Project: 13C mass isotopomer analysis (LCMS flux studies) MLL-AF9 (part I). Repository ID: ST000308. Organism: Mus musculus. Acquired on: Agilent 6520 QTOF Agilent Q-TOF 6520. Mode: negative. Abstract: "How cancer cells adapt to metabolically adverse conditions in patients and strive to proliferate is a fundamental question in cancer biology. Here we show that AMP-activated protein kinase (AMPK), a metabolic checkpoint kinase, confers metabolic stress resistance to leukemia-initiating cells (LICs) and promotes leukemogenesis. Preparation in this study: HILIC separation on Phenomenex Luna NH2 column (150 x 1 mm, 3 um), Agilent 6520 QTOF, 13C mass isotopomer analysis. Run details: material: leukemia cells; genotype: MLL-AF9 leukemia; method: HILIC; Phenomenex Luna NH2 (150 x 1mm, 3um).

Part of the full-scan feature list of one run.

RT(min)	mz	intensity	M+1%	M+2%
2.11	599.365	3.9e3	-	-
2.11	816.609	2.6e3	-	-
2.11	136.891	2.5e3	-	-
2.11	707.560	2.3e3	-	-
2.11	640.571	2.2e3	-	-
2.11	483.357	1.8e3	-	-
2.11	966.997	1.4e3	-	-
2.11	696.615	1.4e3	-	-
2.12	695.617	1.6e3	-	-
2.12	799.563	1.4e3	-	-
2.12	639.508	1.4e3	-	-
2.14	734.580	4.7e3	-	-
2.14	713.592	2.5e3	-	-
2.14	313.082	2.3e3	-	-
2.14	746.620	1.5e3	-	-
2.14	433.134	1.4e3	-	-
2.16	372.302	1.9e3	-	-
2.16	774.633	1.3e3	-	-
2.17	690.581	4.7e3	-	-
2.17	437.310	3.8e3	-	-
2.17	738.340	3.5e3	-	-
2.17	709.634	2.2e3	-	-
2.17	740.336	2.1e3	-	-
2.17	436.325	2.0e3	-	-
2.17	410.280	1.9e3	-	-
2.17	696.625	1.6e3	-	-
2.17	128.034	1.4e3	-	-
2.17	388.154	1.2e3	-	-
2.19	459.366	5.5e3	34	-
2.19	735.575	5.1e3	45	-
2.19	741.613	3.3e3	-	-
2.19	211.131	3.1e3	-	-
2.19	744.598	2.7e3	-	-
2.19	597.355	1.6e3	54	-
2.19	614.529	1.5e3	-	-
2.21	747.632	2.3e3	-	-
2.21	715.433	2.2e3	41	-
2.21	770.634	1.8e3	-	-
2.21	718.591	1.4e3	-	-
2.22	435.323	5.9e3	-	-
